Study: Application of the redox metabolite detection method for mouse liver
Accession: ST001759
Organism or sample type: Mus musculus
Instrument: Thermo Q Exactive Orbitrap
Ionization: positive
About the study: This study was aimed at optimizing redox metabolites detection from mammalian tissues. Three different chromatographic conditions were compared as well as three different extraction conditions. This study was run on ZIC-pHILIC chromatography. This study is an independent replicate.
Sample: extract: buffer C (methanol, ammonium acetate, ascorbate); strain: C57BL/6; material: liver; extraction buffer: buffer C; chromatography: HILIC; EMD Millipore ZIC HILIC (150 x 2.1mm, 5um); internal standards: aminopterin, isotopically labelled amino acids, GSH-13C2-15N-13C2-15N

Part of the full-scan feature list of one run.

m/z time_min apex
187.133 17.20 2.9e4
448.290 17.20 2.8e4
153.127 17.20 2.3e4
612.181 17.23 2.2e4
157.086 17.25 2.9e4
244.190 17.25 2.6e4
685.202 17.28 2.5e4
113.107 17.35 2.6e5
280.983 17.38 4.2e4
180.159 17.38 2.8e4
226.097 17.38 2.8e4
220.177 17.38 2.4e4
492.404 17.38 2.4e4
170.925 17.40 2.6e4
126.091 17.40 2.2e4
400.856 17.40 2.2e4
274.994 17.43 8.9e4
164.107 17.43 2.8e4
212.986 17.43 2.6e4
183.138 17.43 2.2e4
139.018 17.45 1.4e5
352.921 17.45 3.2e4
346.982 17.45 2.7e4
251.978 17.48 3.0e4
375.925 17.48 2.9e4
252.123 17.48 2.9e4
127.087 17.48 2.6e4
180.102 17.48 2.3e4
195.974 17.48 2.3e4
201.087 17.50 2.6e4
126.055 17.58 8.2e4
763.399 17.58 3.4e4
125.107 17.58 2.7e4
99.055 17.58 2.3e4
424.363 17.58 2.2e4
708.729 17.61 7.4e4
221.017 17.61 3.4e4
89.107 17.61 2.7e4
203.223 17.61 2.3e4
168.138 17.61 2.3e4
708.943 17.63 3.9e4
181.939 17.63 3.1e4
171.959 17.63 2.7e4
257.967 17.66 6.0e4
452.880 17.66 2.5e4
98.984 17.71 3.8e4
709.087 17.73 3.8e4
115.075 17.73 2.6e4
127.112 17.73 2.6e4
763.325 17.76 4.5e4
139.018 17.78 1.3e5
122.096 17.78 2.9e4
250.994 17.81 2.9e4
416.373 17.81 2.7e4
131.086 17.81 2.6e4
223.096 17.81 2.4e4
256.983 17.83 3.7e4
709.014 17.83 3.6e4
403.305 17.88 2.5e4
179.990 17.91 2.4e4
418.893 17.93 2.6e4
251.046 17.93 2.4e4
155.990 17.93 2.3e4
154.086 17.96 3.6e4
239.128 17.96 2.4e4
339.264 17.98 2.4e5
342.139 17.98 9.2e4
202.068 17.98 7.9e4
137.046 17.98 3.5e4
185.184 17.98 3.0e4
285.200 17.98 2.7e4
106.086 17.98 2.7e4
104.107 17.98 2.6e4
240.142 18.01 3.0e4
226.097 18.01 2.9e4
708.801 18.01 2.2e4
156.102 18.06 2.2e4
139.018 18.08 1.2e5
144.043 18.08 2.3e4
113.107 18.11 2.3e5
190.050 18.13 2.4e4
709.158 18.16 4.3e4
237.170 18.16 2.5e4
314.147 18.16 2.2e4
234.149 18.18 2.2e4
413.884 18.21 2.3e4
166.086 18.21 2.2e4
198.001 18.23 1.5e5
274.944 18.23 8.8e4
708.943 18.23 4.7e4
197.017 18.26 1.4e5
273.960 18.26 9.8e4
763.707 18.26 2.9e4
211.169 18.26 2.7e4
685.201 18.26 2.7e4
535.265 18.26 2.6e4
74.099 18.26 2.5e4
332.005 18.26 2.5e4
139.018 18.31 1.2e5
351.937 18.31 7.8e4
335.907 18.31 3.2e4
109.101 18.31 3.0e4
661.815 18.31 3.0e4
154.134 18.31 2.9e4
116.002 18.31 2.3e4
708.800 18.33 4.0e4
197.154 18.33 2.7e4
194.154 18.33 2.3e4
300.923 18.36 3.6e4
126.091 18.36 2.6e4
375.902 18.36 2.5e4
708.729 18.38 4.4e4
661.680 18.38 3.8e4
98.984 18.41 3.7e4
280.105 18.41 2.6e4
150.027 18.43 2.6e4
482.405 18.43 2.4e4
342.139 18.46 1.5e5
137.046 18.46 2.8e4
126.055 18.49 9.3e4
102.013 18.49 3.4e4
173.117 18.49 2.5e4
340.915 18.51 2.7e4
438.841 18.51 2.5e4
151.075 18.51 2.3e4
340.267 18.54 5.5e4
709.015 18.54 3.2e4
297.925 18.54 2.3e4
570.457 18.54 2.2e4
297.960 18.56 1.1e5
708.871 18.56 5.1e4
185.165 18.56 2.4e4
174.001 18.59 6.4e4
139.050 18.59 5.2e4
708.943 18.61 5.0e4
334.873 18.66 3.4e4
144.102 18.66 2.8e4
217.107 18.66 2.8e4
445.119 18.66 2.7e4
225.196 18.66 2.5e4
260.912 18.66 2.3e4
187.097 18.71 2.3e4
137.071 18.74 2.2e4
98.984 18.76 3.7e4
156.150 18.76 2.6e4
215.973 18.81 2.9e4
278.268 18.81 2.3e4
126.055 18.84 7.7e4
146.081 18.84 2.3e4
165.087 18.86 3.6e4
488.357 18.86 3.4e4
374.903 18.89 1.3e5
232.154 18.89 2.4e4
117.102 18.89 2.2e4
709.014 18.91 3.9e4
338.894 18.91 2.4e4
126.055 18.94 7.4e4
238.180 18.94 2.6e4
112.095 18.94 2.3e4
113.107 18.96 2.8e5
661.816 18.96 3.7e4
159.065 18.96 2.4e4
196.967 18.99 4.5e4
708.801 19.01 4.7e4
195.983 19.01 2.7e4
200.951 19.01 2.4e4
100.039 19.01 2.2e4
422.864 19.04 3.9e4
296.926 19.06 1.8e5
219.983 19.06 7.7e4
708.728 19.06 3.8e4
186.944 19.09 8.4e4
182.024 19.09 3.0e4
251.070 19.09 2.6e4
202.069 19.11 9.4e4
362.897 19.11 7.8e4
139.050 19.11 5.2e4
400.856 19.11 4.2e4
457.158 19.11 2.8e4
218.949 19.16 1.5e5
300.897 19.16 3.6e4
74.099 19.16 2.8e4
826.766 19.16 2.6e4
214.940 19.16 2.6e4
186.912 19.16 2.5e4
188.129 19.16 2.3e4
212.164 19.16 2.3e4
366.869 19.19 2.8e4
153.127 19.19 2.4e4
164.136 19.19 2.2e4
140.972 19.24 1.7e5
242.914 19.24 9.4e4
284.920 19.24 4.7e4
322.879 19.24 3.7e4
202.922 19.26 2.8e5
268.893 19.26 1.2e5
414.850 19.26 1.0e5
292.908 19.26 5.1e4
306.902 19.26 4.4e4
240.931 19.26 3.9e4
